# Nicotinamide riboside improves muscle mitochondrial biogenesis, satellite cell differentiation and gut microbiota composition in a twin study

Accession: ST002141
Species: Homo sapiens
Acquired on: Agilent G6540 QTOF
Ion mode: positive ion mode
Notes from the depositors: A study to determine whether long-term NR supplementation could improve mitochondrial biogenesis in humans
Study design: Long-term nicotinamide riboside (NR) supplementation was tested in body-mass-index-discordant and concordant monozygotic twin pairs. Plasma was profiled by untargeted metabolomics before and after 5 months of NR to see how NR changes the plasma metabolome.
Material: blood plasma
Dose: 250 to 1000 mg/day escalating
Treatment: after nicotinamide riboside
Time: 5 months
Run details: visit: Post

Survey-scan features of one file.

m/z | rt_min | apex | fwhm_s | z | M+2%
346.131 | 0.89 | 5.0e2 | 13 | - | -
408.331 | 0.89 | 4.8e2 | 9 | - | -
182.154 | 0.89 | 4.6e2 | 5 | - | -
172.169 | 0.89 | 4.6e2 | 10 | - | -
177.065 | 0.89 | 4.0e2 | 5 | - | -
775.577 | 0.90 | 2.2e3 | 6 | - | -
496.420 | 0.90 | 2.1e3 | 34 | - | -
483.409 | 0.90 | 1.5e3 | 45 | - | -
428.337 | 0.90 | 1.0e3 | 18 | - | -
195.148 | 0.90 | 9.4e2 | 7 | - | -
435.235 | 0.90 | 8.9e2 | 5 | - | -
214.180 | 0.90 | 5.3e2 | 9 | - | -
680.515 | 0.90 | 4.8e2 | 6 | - | -
528.436 | 0.90 | 3.9e2 | 4 | - | -
336.217 | 0.91 | 1.7e3 | 4 | - | -
226.183 | 0.91 | 1.1e3 | 10 | - | -
299.140 | 0.91 | 1.1e3 | 4 | - | -
516.417 | 0.91 | 8.9e2 | 17 | - | -
438.321 | 0.91 | 7.2e2 | 6 | - | -
243.206 | 0.91 | 7.2e2 | 6 | - | -
710.205 | 0.91 | 5.4e2 | 8 | - | -
364.142 | 0.91 | 5.3e2 | 10 | - | -
385.351 | 0.91 | 4.9e2 | 12 | - | -
159.157 | 0.91 | 4.2e2 | 7 | - | -
178.159 | 0.91 | 4.1e2 | 19 | - | -
799.667 | 0.92 | 2.2e3 | 6 | 1 | -
456.332 | 0.92 | 1.8e3 | 3 | 1 | -
167.056 | 0.92 | 1.7e3 | 2 | - | -
440.337 | 0.92 | 1.4e3 | 4 | - | -
833.652 | 0.92 | 1.2e3 | 6 | - | -
301.119 | 0.92 | 1.2e3 | 13 | - | -
182.081 | 0.92 | 1.1e3 | 4 | - | -
134.081 | 0.92 | 1.1e3 | 4 | - | -
738.355 | 0.92 | 8.4e2 | 3 | - | -
172.098 | 0.92 | 7.4e2 | 10 | - | -
287.235 | 0.92 | 6.7e2 | 4 | - | -
791.592 | 0.92 | 6.6e2 | 8 | - | -
171.148 | 0.92 | 6.4e2 | 14 | - | -
755.359 | 0.92 | 6.3e2 | 6 | - | -
361.138 | 0.92 | 5.2e2 | 8 | - | -
747.558 | 0.92 | 5.1e2 | 6 | - | -
440.384 | 0.92 | 4.7e2 | 6 | - | -
797.651 | 0.93 | 2.3e3 | 7 | 1 | -
336.320 | 0.93 | 1.6e3 | 32 | 1 | -
395.357 | 0.93 | 1.4e3 | 89 | - | -
707.597 | 0.93 | 1.3e3 | 4 | - | -
311.314 | 0.93 | 1.2e3 | 16 | - | -
436.306 | 0.93 | 1.1e3 | 2 | - | -
243.135 | 0.93 | 9.7e2 | 16 | - | -
226.178 | 0.93 | 9.0e2 | 10 | - | -
157.139 | 0.93 | 8.8e2 | 4 | - | -
181.134 | 0.93 | 7.8e2 | 13 | - | -
315.133 | 0.93 | 7.8e2 | 5 | - | -
831.636 | 0.93 | 7.3e2 | 4 | - | -
428.384 | 0.93 | 5.9e2 | 8 | - | -
199.180 | 0.93 | 4.7e2 | 12 | - | -
354.336 | 0.93 | 4.5e2 | 10 | - | -
229.144 | 0.94 | 1.3e3 | 3 | - | -
251.127 | 0.94 | 1.1e3 | 3 | - | -
177.999 | 0.94 | 9.3e2 | 3 | - | -
282.281 | 0.94 | 9.2e2 | 6 | - | -
242.220 | 0.94 | 7.1e2 | 5 | - | -
321.218 | 0.94 | 6.0e2 | 2 | - | -
601.472 | 0.94 | 5.4e2 | 23 | - | -
280.237 | 0.94 | 5.4e2 | 7 | - | -
828.671 | 0.94 | 4.1e2 | 6 | - | -
192.139 | 0.95 | 1.8e3 | 12 | - | -
779.605 | 0.95 | 1.5e3 | 6 | - | -
496.170 | 0.95 | 9.7e2 | 4 | - | -
466.248 | 0.95 | 8.7e2 | 4 | 2 | -
266.224 | 0.95 | 8.4e2 | 15 | - | -
131.049 | 0.95 | 8.1e2 | 2 | - | -
394.314 | 0.95 | 4.4e2 | 7 | - | -
172.956 | 0.95 | 3.9e2 | 2 | - | -
172.133 | 0.96 | 2.2e3 | 4 | - | -
756.607 | 0.96 | 2.2e3 | 5 | - | -
326.197 | 0.96 | 1.5e3 | 3 | - | -
584.473 | 0.96 | 1.3e3 | 47 | - | -
206.082 | 0.96 | 1.1e3 | 3 | - | -
490.229 | 0.96 | 7.7e2 | 3 | - | -
430.316 | 0.96 | 7.0e2 | 4 | - | -
556.442 | 0.97 | 1.8e3 | 146 | - | -
743.605 | 0.97 | 1.6e3 | 5 | - | -
451.165 | 0.97 | 1.0e3 | 5 | - | -
827.664 | 0.97 | 7.2e2 | 8 | - | -
694.464 | 0.97 | 5.8e2 | 4 | - | -
216.196 | 0.97 | 4.4e2 | 7 | - | -
298.046 | 0.97 | 3.8e2 | 7 | - | -
342.184 | 0.98 | 2.4e3 | 4 | 2 | -
356.243 | 0.98 | 2.0e3 | 4 | 1 | -
556.443 | 0.98 | 1.5e3 | 20 | - | -
678.563 | 0.98 | 1.1e3 | 5 | - | -
745.615 | 0.98 | 1.0e3 | 5 | - | -
229.198 | 0.98 | 7.3e2 | 10 | - | -
218.078 | 0.98 | 4.9e2 | 4 | - | -
688.522 | 0.98 | 4.6e2 | 9 | - | -
358.094 | 0.98 | 4.5e2 | 8 | - | -
749.560 | 0.98 | 4.2e2 | 4 | - | -
244.191 | 0.99 | 1.8e3 | 14 | - | -
751.574 | 0.99 | 1.7e3 | 4 | 1 | -
753.589 | 0.99 | 1.4e3 | 6 | 1 | -
771.635 | 0.99 | 1.3e3 | 6 | 1 | -
337.143 | 0.99 | 8.3e2 | 10 | - | -
818.599 | 0.99 | 4.6e2 | 4 | - | -
750.558 | 0.99 | 4.6e2 | 6 | - | -
384.347 | 1.00 | 1.5e3 | 16 | - | -
440.381 | 1.00 | 5.6e2 | 12 | - | -
213.196 | 1.00 | 4.6e2 | 23 | - | -
131.161 | 1.00 | 4.4e2 | 4 | - | -
288.290 | 1.01 | 1.8e3 | 29 | - | -
744.599 | 1.01 | 9.1e2 | 6 | - | -
522.379 | 1.01 | 7.7e2 | 3 | - | -
713.559 | 1.01 | 7.1e2 | 4 | - | -
436.356 | 1.01 | 6.6e2 | 4 | - | -
649.528 | 1.01 | 6.0e2 | 6 | - | -
498.402 | 1.01 | 4.9e2 | 12 | - | -
392.341 | 1.01 | 4.5e2 | 5 | - | -
741.592 | 1.01 | 4.5e2 | 6 | - | -
723.542 | 1.02 | 2.0e3 | 6 | - | -
742.536 | 1.02 | 1.1e3 | 6 | - | -
1432.157 | 1.02 | 1.1e3 | 2 | 1 | -
111.092 | 1.02 | 7.1e2 | 13 | - | -
100.112 | 1.02 | 6.8e2 | 4 | - | -
195.077 | 1.02 | 6.7e2 | 6 | - | -
462.321 | 1.02 | 6.2e2 | 20 | - | -
828.436 | 1.02 | 5.7e2 | 9 | - | -
206.190 | 1.02 | 5.0e2 | 21 | - | -
1463.144 | 1.02 | 4.9e2 | 4 | - | -
628.500 | 1.03 | 7.1e2 | 33 | - | -
374.287 | 1.03 | 5.2e2 | 3 | - | -
1485.140 | 1.03 | 3.8e2 | 5 | 1 | 93
739.515 | 1.04 | 1.3e3 | 6 | - | -
132.066 | 1.04 | 4.0e2 | 3 | - | -
1459.125 | 1.04 | 3.9e2 | 3 | - | -
1404.125 | 1.05 | 2.2e3 | 4 | 1 | 99
227.128 | 1.05 | 2.2e3 | 2 | 1 | -
394.208 | 1.05 | 1.3e3 | 5 | - | -
724.544 | 1.05 | 1.0e3 | 7 | - | -
199.129 | 1.05 | 8.2e2 | 9 | - | -
1402.111 | 1.05 | 7.7e2 | 4 | 1 | -
792.459 | 1.05 | 6.3e2 | 5 | - | -
790.451 | 1.05 | 4.8e2 | 5 | - | -
741.530 | 1.06 | 2.2e3 | 6 | - | -
699.544 | 1.06 | 1.9e3 | 7 | 1 | -
105.034 | 1.06 | 1.3e3 | 2 | - | -
666.434 | 1.06 | 9.1e2 | 6 | 1 | -
1378.107 | 1.06 | 8.9e2 | 4 | 1 | 40
779.536 | 1.06 | 8.9e2 | 5 | - | -
707.584 | 1.06 | 6.4e2 | 3 | - | -
729.525 | 1.06 | 4.1e2 | 3 | - | -
418.206 | 1.07 | 1.8e3 | 3 | - | -
740.516 | 1.07 | 7.0e2 | 6 | - | -
1376.097 | 1.07 | 6.1e2 | 4 | 1 | -
356.192 | 1.07 | 5.1e2 | 6 | - | -
826.422 | 1.07 | 3.8e2 | 4 | - | -
687.543 | 1.08 | 2.0e3 | 6 | 1 | -
713.500 | 1.08 | 9.3e2 | 5 | - | -
408.326 | 1.08 | 6.8e2 | 6 | - | -
309.298 | 1.08 | 6.3e2 | 19 | - | -
113.107 | 1.08 | 6.3e2 | 5 | - | -
428.383 | 1.08 | 5.7e2 | 15 | - | -
768.589 | 1.08 | 5.7e2 | 5 | - | -
344.276 | 1.08 | 4.8e2 | 4 | - | -
372.271 | 1.08 | 4.8e2 | 10 | - | -
282.118 | 1.08 | 4.6e2 | 3 | - | -
125.090 | 1.08 | 4.5e2 | 10 | - | -
211.144 | 1.08 | 4.5e2 | 15 | - | -
273.215 | 1.08 | 4.2e2 | 6 | - | -
382.259 | 1.09 | 2.2e3 | 3 | - | -
124.999 | 1.09 | 9.5e2 | 4 | - | -
732.552 | 1.09 | 9.0e2 | 18 | - | -
707.490 | 1.09 | 8.3e2 | 24 | - | -
290.288 | 1.09 | 4.9e2 | 6 | - | -
317.253 | 1.09 | 4.6e2 | 9 | - | -
697.525 | 1.10 | 1.1e3 | 6 | 1 | -
659.515 | 1.10 | 6.7e2 | 15 | - | -
541.450 | 1.10 | 6.2e2 | 29 | - | -
794.604 | 1.10 | 5.6e2 | 10 | - | -
131.162 | 1.10 | 5.3e2 | 22 | - | -
829.677 | 1.10 | 5.2e2 | 7 | 1 | -
328.211 | 1.10 | 3.8e2 | 7 | - | -
391.284 | 1.11 | 7.8e2 | 8 | - | -
695.507 | 1.11 | 6.9e2 | 5 | - | -
661.529 | 1.12 | 2.4e3 | 5 | 1 | -
488.278 | 1.12 | 9.0e2 | 4 | 1 | -
370.248 | 1.12 | 8.4e2 | 4 | - | -
513.816 | 1.12 | 6.0e2 | 9 | - | -
251.156 | 1.12 | 5.8e2 | 6 | - | -
472.306 | 1.13 | 1.0e3 | 6 | - | -
351.329 | 1.13 | 7.1e2 | 18 | - | -
195.148 | 1.13 | 6.8e2 | 6 | - | -
528.435 | 1.13 | 5.4e2 | 10 | - | -
354.336 | 1.13 | 4.5e2 | 14 | - | -
59.060 | 1.13 | 4.3e2 | 7 | - | -
710.209 | 1.13 | 4.2e2 | 6 | - | -
406.198 | 1.13 | 4.0e2 | 9 | - | -
164.103 | 1.14 | 1.3e3 | 4 | - | -
145.985 | 1.14 | 9.2e2 | 3 | - | -
185.092 | 1.14 | 6.1e2 | 4 | - | -
199.179 | 1.14 | 5.3e2 | 4 | - | -
340.348 | 1.14 | 5.1e2 | 8 | - | -
334.307 | 1.14 | 5.0e2 | 15 | - | -
337.322 | 1.14 | 4.9e2 | 4 | - | -
342.225 | 1.14 | 4.0e2 | 2 | - | -
272.186 | 1.15 | 2.0e3 | 4 | 1 | -
537.535 | 1.15 | 9.3e2 | 17 | - | -
516.415 | 1.15 | 5.5e2 | 8 | - | -
634.482 | 1.15 | 5.2e2 | 3 | - | -
454.374 | 1.15 | 4.9e2 | 9 | - | -
672.525 | 1.15 | 4.0e2 | 41 | - | -
645.497 | 1.16 | 2.0e3 | 6 | - | -
626.300 | 1.16 | 1.4e3 | 4 | - | -
333.299 | 1.16 | 8.6e2 | 7 | - | -
64.016 | 1.16 | 5.4e2 | 17 | - | -
213.148 | 1.16 | 4.5e2 | 6 | - | -
453.342 | 1.16 | 4.4e2 | 8 | - | -
572.368 | 1.17 | 1.0e3 | 4 | - | -
297.254 | 1.17 | 8.2e2 | 4 | - | -
162.127 | 1.17 | 6.2e2 | 32 | - | -
58.064 | 1.17 | 4.7e2 | 7 | - | -
608.464 | 1.18 | 1.3e3 | 4 | - | -
346.259 | 1.18 | 8.5e2 | 6 | - | -
322.285 | 1.18 | 8.0e2 | 37 | - | -
497.424 | 1.18 | 7.5e2 | 20 | - | -
74.096 | 1.18 | 5.4e2 | 5 | - | -
586.274 | 1.18 | 5.4e2 | 12 | - | -
746.565 | 1.18 | 4.2e2 | 14 | - | -
585.374 | 1.18 | 4.2e2 | 2 | - | -
585.475 | 1.18 | 4.1e2 | 20 | - | -
100.075 | 1.18 | 3.9e2 | 2 | - | -
619.481 | 1.19 | 1.6e3 | 5 | - | -
100.112 | 1.19 | 1.0e3 | 4 | - | -
288.219 | 1.19 | 8.2e2 | 8 | - | -
242.222 | 1.19 | 5.4e2 | 20 | - | -
316.320 | 1.19 | 4.5e2 | 23 | - | -
356.244 | 1.20 | 1.5e3 | 4 | - | -
606.450 | 1.20 | 1.2e3 | 4 | 1 | -
590.320 | 1.20 | 1.0e3 | 3 | - | -
428.336 | 1.20 | 8.4e2 | 10 | - | -
676.287 | 1.20 | 8.4e2 | 3 | - | -
203.064 | 1.20 | 8.4e2 | 12 | - | -
234.222 | 1.20 | 7.2e2 | 3 | - | -
272.229 | 1.20 | 6.2e2 | 7 | - | -
688.521 | 1.20 | 5.8e2 | 10 | - | -
325.201 | 1.20 | 4.8e2 | 13 | - | -
617.463 | 1.20 | 4.1e2 | 4 | - | -
566.322 | 1.21 | 1.5e3 | 4 | 1 | -
532.439 | 1.21 | 1.1e3 | 15 | - | -
613.256 | 1.21 | 7.8e2 | 4 | - | -
168.123 | 1.21 | 6.8e2 | 16 | - | -
122.053 | 1.21 | 6.4e2 | 16 | - | -
1087.667 | 1.21 | 5.7e2 | 2 | - | -
538.390 | 1.21 | 5.6e2 | 4 | - | -
237.234 | 1.21 | 4.6e2 | 13 | - | -
155.118 | 1.21 | 3.9e2 | 13 | - | -
167.154 | 1.21 | 3.8e2 | 7 | - | -
562.326 | 1.22 | 2.0e3 | 4 | 1 | -
398.374 | 1.22 | 8.2e2 | 5 | - | -
732.344 | 1.22 | 8.0e2 | 3 | - | -
382.379 | 1.22 | 4.4e2 | 3 | - | -
256.176 | 1.22 | 3.9e2 | 7 | - | -
1067.701 | 1.23 | 2.4e3 | 3 | 1 | -
1003.705 | 1.23 | 1.3e3 | 3 | - | -
504.344 | 1.23 | 1.0e3 | 4 | - | -
469.391 | 1.23 | 1.0e3 | 15 | - | -
109.076 | 1.23 | 5.5e2 | 9 | - | -
90.935 | 1.23 | 4.1e2 | 11 | - | -
117.102 | 1.23 | 4.1e2 | 6 | - | -
197.127 | 1.23 | 3.8e2 | 6 | - | -
560.310 | 1.24 | 1.5e3 | 4 | - | -
1001.690 | 1.24 | 1.1e3 | 3 | 1 | -
719.570 | 1.24 | 1.0e3 | 7 | - | -
580.433 | 1.24 | 9.6e2 | 4 | - | -
721.582 | 1.24 | 7.1e2 | 5 | 1 | -
243.134 | 1.24 | 6.5e2 | 13 | - | -
171.149 | 1.24 | 6.5e2 | 10 | - | -
210.161 | 1.24 | 5.6e2 | 16 | - | -
184.168 | 1.24 | 5.6e2 | 5 | - | -
137.114 | 1.24 | 4.6e2 | 14 | - | -
394.314 | 1.24 | 4.5e2 | 11 | - | -
578.417 | 1.25 | 2.1e3 | 5 | 1 | -
611.242 | 1.25 | 8.0e2 | 3 | - | -
410.349 | 1.25 | 5.4e2 | 9 | - | -
156.114 | 1.25 | 5.4e2 | 12 | - | -
223.216 | 1.25 | 5.1e2 | 9 | - | -
312.155 | 1.25 | 4.7e2 | 6 | - | -
214.180 | 1.25 | 4.6e2 | 7 | - | -
621.275 | 1.25 | 4.4e2 | 4 | - | -
289.293 | 1.25 | 4.1e2 | 16 | - | -
227.173 | 1.26 | 1.6e3 | 13 | - | -
105.954 | 1.26 | 1.5e3 | 15 | - | -
593.334 | 1.26 | 1.0e3 | 5 | 1 | -
199.130 | 1.26 | 9.7e2 | 8 | - | -
428.338 | 1.26 | 8.6e2 | 6 | - | -
158.081 | 1.26 | 7.7e2 | 2 | - | -
999.677 | 1.26 | 7.2e2 | 2 | - | -
585.373 | 1.26 | 6.8e2 | 4 | - | -
564.309 | 1.26 | 6.4e2 | 4 | - | -
1042.689 | 1.27 | 2.2e3 | 7 | - | -
212.141 | 1.27 | 1.2e3 | 4 | - | -
717.555 | 1.27 | 1.1e3 | 6 | 1 | -
502.329 | 1.27 | 1.1e3 | 7 | 1 | -
609.227 | 1.27 | 9.8e2 | 4 | - | -
409.372 | 1.27 | 8.6e2 | 39 | - | -
266.224 | 1.27 | 7.3e2 | 12 | - | -
181.134 | 1.27 | 6.3e2 | 5 | - | -
565.566 | 1.27 | 6.3e2 | 36 | 1 | -
157.170 | 1.27 | 6.0e2 | 9 | - | -
251.155 | 1.27 | 5.6e2 | 7 | - | -
601.470 | 1.27 | 4.8e2 | 35 | - | -
272.231 | 1.27 | 4.4e2 | 5 | - | -
1029.686 | 1.27 | 4.1e2 | 4 | - | -
591.448 | 1.27 | 3.9e2 | 4 | - | -
508.340 | 1.28 | 2.0e3 | 5 | 1 | -
558.296 | 1.28 | 1.7e3 | 3 | 1 | -
596.367 | 1.28 | 1.5e3 | 4 | 1 | -
566.453 | 1.28 | 1.2e3 | 4 | 1 | -
312.325 | 1.28 | 1.2e3 | 15 | - | -
598.384 | 1.28 | 1.1e3 | 4 | - | -
271.166 | 1.28 | 9.8e2 | 5 | - | -
276.196 | 1.28 | 9.8e2 | 16 | - | -
147.076 | 1.28 | 9.3e2 | 6 | - | -
152.071 | 1.28 | 7.7e2 | 6 | - | -
378.325 | 1.28 | 5.3e2 | 5 | - | -
133.078 | 1.28 | 5.0e2 | 4 | - | -
422.346 | 1.28 | 5.0e2 | 10 | - | -
200.165 | 1.28 | 4.8e2 | 4 | - | -
1037.657 | 1.29 | 1.4e3 | 6 | - | -
466.323 | 1.29 | 8.5e2 | 4 | - | -
227.154 | 1.29 | 8.1e2 | 2 | - | -
115.087 | 1.29 | 7.0e2 | 2 | - | -
169.132 | 1.29 | 6.1e2 | 3 | - | -
975.677 | 1.29 | 6.0e2 | 2 | 1 | -
1277.906 | 1.29 | 5.1e2 | 4 | 1 | 84
243.206 | 1.29 | 4.8e2 | 6 | - | -
257.225 | 1.29 | 4.3e2 | 4 | - | -
391.286 | 1.29 | 4.2e2 | 4 | - | -
142.098 | 1.29 | 4.2e2 | 15 | - | -
209.165 | 1.29 | 3.9e2 | 5 | - | -
1013.655 | 1.30 | 2.1e3 | 3 | 1 | -
128.082 | 1.30 | 1.7e3 | 3 | - | -
590.454 | 1.30 | 8.8e2 | 4 | - | -
585.228 | 1.30 | 8.7e2 | 3 | 1 | -
574.316 | 1.30 | 7.0e2 | 2 | - | -
596.260 | 1.30 | 6.0e2 | 3 | - | -
585.266 | 1.30 | 5.9e2 | 4 | - | -
174.127 | 1.30 | 5.3e2 | 7 | - | -
251.185 | 1.30 | 4.6e2 | 7 | - | -
300.199 | 1.30 | 4.1e2 | 5 | - | -
564.439 | 1.31 | 1.4e3 | 4 | - | -
1253.898 | 1.31 | 8.1e2 | 3 | 1 | 54
720.573 | 1.31 | 5.7e2 | 9 | - | -
365.346 | 1.31 | 4.8e2 | 7 | - | -
590.322 | 1.32 | 2.1e3 | 4 | 1 | -
989.657 | 1.32 | 1.6e3 | 2 | 1 | -
1061.657 | 1.32 | 1.6e3 | 2 | 1 | -
606.294 | 1.32 | 1.1e3 | 2 | - | -
1117.719 | 1.32 | 6.9e2 | 2 | - | -
541.448 | 1.32 | 6.8e2 | 22 | - | -
538.538 | 1.32 | 4.9e2 | 18 | - | -
1301.899 | 1.32 | 4.3e2 | 6 | - | -
272.186 | 1.33 | 2.3e3 | 3 | - | -
536.372 | 1.33 | 1.9e3 | 5 | 1 | -
292.159 | 1.33 | 1.5e3 | 5 | - | -
167.093 | 1.33 | 1.2e3 | 2 | - | -
582.295 | 1.33 | 1.2e3 | 3 | - | -
562.325 | 1.34 | 1.5e3 | 6 | 1 | -
623.286 | 1.34 | 6.1e2 | 4 | - | -
408.330 | 1.34 | 5.2e2 | 10 | - | -
172.119 | 1.35 | 1.9e3 | 4 | - | -
72.044 | 1.35 | 7.3e2 | 3 | - | -
175.988 | 1.35 | 5.2e2 | 5 | - | -
136.048 | 1.36 | 1.6e3 | 4 | - | -
249.107 | 1.36 | 7.0e2 | 2 | - | -
776.514 | 1.36 | 7.0e2 | 5 | 1 | -
506.360 | 1.37 | 1.7e3 | 4 | 1 | -
302.197 | 1.37 | 1.2e3 | 4 | - | -
1589.048 | 1.37 | 1.1e3 | 4 | 1 | 106
1569.080 | 1.37 | 1.1e3 | 2 | 1 | 81
152.022 | 1.37 | 8.3e2 | 5 | - | -
1098.632 | 1.37 | 5.9e2 | 2 | - | -
504.345 | 1.38 | 2.2e3 | 4 | 1 | -
1085.657 | 1.38 | 1.4e3 | 4 | 1 | -
1567.067 | 1.38 | 1.3e3 | 2 | - | -
1588.040 | 1.38 | 6.2e2 | 3 | - | -
524.067 | 1.38 | 5.0e2 | 3 | - | -
339.288 | 1.38 | 4.2e2 | 2 | - | -
560.311 | 1.39 | 2.0e3 | 4 | 1 | -
1083.653 | 1.39 | 1.2e3 | 3 | - | -
564.309 | 1.39 | 9.4e2 | 2 | - | -
151.061 | 1.39 | 8.6e2 | 2 | - | -
672.288 | 1.39 | 7.7e2 | 4 | - | -
181.169 | 1.39 | 5.2e2 | 18 | - | -
1586.020 | 1.39 | 4.5e2 | 5 | - | -
532.340 | 1.39 | 3.9e2 | 4 | - | -
283.175 | 1.39 | 3.8e2 | 4 | - | -
1051.675 | 1.40 | 9.8e2 | 3 | - | -
534.355 | 1.40 | 7.8e2 | 5 | - | -
523.073 | 1.40 | 7.4e2 | 4 | - | -
378.325 | 1.40 | 6.5e2 | 2 | - | -
